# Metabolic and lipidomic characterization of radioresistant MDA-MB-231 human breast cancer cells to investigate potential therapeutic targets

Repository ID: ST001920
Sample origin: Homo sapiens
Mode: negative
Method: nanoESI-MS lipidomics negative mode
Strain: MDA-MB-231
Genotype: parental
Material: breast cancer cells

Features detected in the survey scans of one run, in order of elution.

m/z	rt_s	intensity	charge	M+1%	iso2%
758.0	60	4.4e3	-	-	-
593.1	60	2.9e3	-	-	-
872.6	60	2.7e3	-	-	-
507.3	60	2.5e3	-	-	-
607.2	61	5.4e3	-	-	-
509.3	61	5.0e3	-	-	-
591.2	61	3.4e3	-	-	-
812.4	61	3.2e3	-	-	-
599.9	61	3.0e3	-	-	-
598.3	61	2.6e3	-	-	-
641.1	61	2.4e3	-	-	-
794.4	61	2.4e3	-	-	-
886.6	61	6.0e3	-	-	-
758.2	61	5.2e3	-	-	-
889.6	61	3.7e3	-	-	-
646.9	61	2.6e3	-	-	-
642.0	61	2.5e3	-	-	-
1042.6	61	2.4e3	-	-	-
790.4	61	5.1e3	1	55	-
1065.5	61	3.5e3	1	101	-
534.0	61	3.3e3	-	-	-
766.5	61	2.9e3	1	57	-
744.6	61	2.6e3	-	-	-
1037.4	61	2.5e3	-	-	-
1014.5	61	2.5e3	-	-	-
777.4	61	2.5e3	-	-	-
818.4	61	5.6e3	-	-	-
568.2	61	5.4e3	-	-	-
588.1	61	4.9e3	-	-	-
1066.1	61	3.3e3	1	97	-
1038.0	61	2.9e3	-	-	-
507.1	61	2.9e3	-	-	-
821.6	61	2.8e3	-	-	-
557.6	61	2.7e3	-	-	-
1086.5	61	2.3e3	-	-	-
790.4	61	5.1e3	1	54	-
612.6	61	3.9e3	-	-	-
616.9	61	3.8e3	-	-	-
606.3	61	3.1e3	-	-	-
511.0	61	4.9e3	-	-	-
618.0	61	3.1e3	-	-	-
510.3	61	2.9e3	-	-	-
774.6	61	3.4e3	-	-	-
579.0	61	3.3e3	-	-	-
1061.9	61	2.7e3	-	-	-
577.0	61	2.5e3	-	-	-
606.8	62	5.4e3	-	-	-
593.7	62	5.0e3	-	-	-
580.2	62	4.1e3	-	-	-
777.5	62	3.2e3	-	-	-
1068.7	62	3.2e3	-	-	-
634.3	62	2.9e3	-	-	-
617.3	62	2.9e3	-	-	-
635.1	62	2.4e3	-	-	-
581.1	62	3.6e3	-	-	-
719.6	62	3.3e3	-	-	-
632.2	62	3.1e3	-	-	-
539.7	62	2.7e3	-	-	-
630.6	62	2.6e3	-	-	-
846.5	62	2.4e3	-	-	-
887.8	62	5.3e3	-	-	-
557.0	62	4.8e3	-	-	-
1064.1	62	3.0e3	-	-	-
775.4	62	2.9e3	-	-	-
718.6	62	4.5e3	-	-	-
784.2	62	4.4e3	-	-	-
836.5	62	4.3e3	-	-	-
883.6	62	3.2e3	-	-	-
863.0	62	2.4e3	-	-	-
588.0	62	5.2e3	-	-	-
808.6	62	4.8e3	-	-	-
595.3	62	4.5e3	-	-	-
596.6	62	4.0e3	-	-	-
550.2	62	3.7e3	-	-	-
551.2	62	3.5e3	-	-	-
816.5	62	3.2e3	1	61	-
533.1	62	3.5e3	-	-	-
618.1	62	3.1e3	-	-	-
773.5	62	2.8e3	-	-	-
716.6	62	2.7e3	-	-	-
596.2	62	5.1e3	-	-	-
861.4	62	4.4e3	1	57	-
552.2	62	3.5e3	-	-	-
888.4	62	3.5e3	-	-	-
865.5	62	2.6e3	-	-	-
745.6	62	2.4e3	-	-	-
1068.1	62	2.4e3	1	93	-
539.3	62	5.0e3	-	-	-
805.6	62	3.5e3	-	-	-
1068.4	62	3.0e3	-	-	-
745.6	62	2.8e3	-	-	-
606.0	62	2.3e3	-	-	-
611.2	63	6.2e3	-	-	-
818.4	63	5.9e3	-	-	-
615.6	63	3.6e3	-	-	-
1012.6	63	2.6e3	-	-	-
808.1	63	4.9e3	-	-	-
759.1	63	4.3e3	-	-	-
807.0	63	4.1e3	-	-	-
578.4	63	3.6e3	-	-	-
